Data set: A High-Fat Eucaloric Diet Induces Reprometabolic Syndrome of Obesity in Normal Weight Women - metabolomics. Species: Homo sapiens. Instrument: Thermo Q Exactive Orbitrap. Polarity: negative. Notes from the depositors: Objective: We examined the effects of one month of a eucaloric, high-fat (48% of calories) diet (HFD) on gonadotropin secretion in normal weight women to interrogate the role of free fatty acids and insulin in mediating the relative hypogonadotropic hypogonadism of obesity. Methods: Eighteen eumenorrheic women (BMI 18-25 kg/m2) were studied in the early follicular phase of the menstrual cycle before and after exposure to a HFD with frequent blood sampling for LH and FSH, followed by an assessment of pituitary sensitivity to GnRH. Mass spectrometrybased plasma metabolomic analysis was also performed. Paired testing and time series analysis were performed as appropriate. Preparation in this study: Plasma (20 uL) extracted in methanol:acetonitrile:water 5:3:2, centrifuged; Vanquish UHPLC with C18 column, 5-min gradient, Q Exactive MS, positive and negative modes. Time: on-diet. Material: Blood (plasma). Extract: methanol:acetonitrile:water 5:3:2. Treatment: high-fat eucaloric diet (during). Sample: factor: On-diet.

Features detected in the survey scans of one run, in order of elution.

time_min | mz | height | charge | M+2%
0.61 | 255.087 | 4.2e5 | - | -
0.61 | 181.050 | 3.2e5 | - | -
0.61 | 187.097 | 2.1e5 | - | -
0.61 | 144.011 | 1.5e5 | - | -
0.61 | 143.070 | 9.4e4 | - | -
0.61 | 105.959 | 6.9e4 | - | -
0.61 | 84.989 | 6.7e4 | - | -
0.61 | 94.028 | 5.6e4 | - | -
0.61 | 175.982 | 5.6e4 | - | -
0.61 | 156.066 | 3.7e4 | - | -
0.62 | 172.957 | 3.4e5 | - | -
0.62 | 346.011 | 2.9e5 | - | -
0.62 | 162.893 | 2.2e5 | - | -
0.62 | 283.994 | 2.2e5 | - | -
0.62 | 331.995 | 1.9e5 | - | -
0.62 | 150.022 | 1.8e5 | - | -
0.62 | 160.892 | 1.6e5 | - | -
0.62 | 260.999 | 1.5e5 | - | -
0.62 | 323.963 | 1.5e5 | - | -
0.62 | 159.893 | 1.5e5 | - | -
0.62 | 156.894 | 1.4e5 | - | -
0.62 | 194.905 | 1.4e5 | - | -
0.62 | 244.998 | 1.1e5 | - | -
0.62 | 161.893 | 9.4e4 | - | -
0.62 | 158.892 | 8.9e4 | - | -
0.62 | 630.992 | 6.5e4 | - | -
0.62 | 100.984 | 6.3e4 | - | -
0.62 | 179.034 | 6.3e4 | - | -
0.62 | 84.950 | 4.9e4 | - | -
0.62 | 276.988 | 4.0e4 | - | -
0.62 | 211.047 | 3.4e4 | - | -
0.62 | 260.125 | 3.4e4 | - | -
0.62 | 383.967 | 1.6e5 | - | -
0.62 | 153.028 | 4.4e4 | - | -
0.62 | 287.994 | 4.1e4 | - | -
0.63 | 121.028 | 4.1e5 | - | -
0.63 | 189.004 | 5.6e4 | - | -
0.63 | 203.020 | 4.3e5 | - | -
0.63 | 167.043 | 2.8e5 | - | -
0.63 | 243.039 | 2.4e5 | - | -
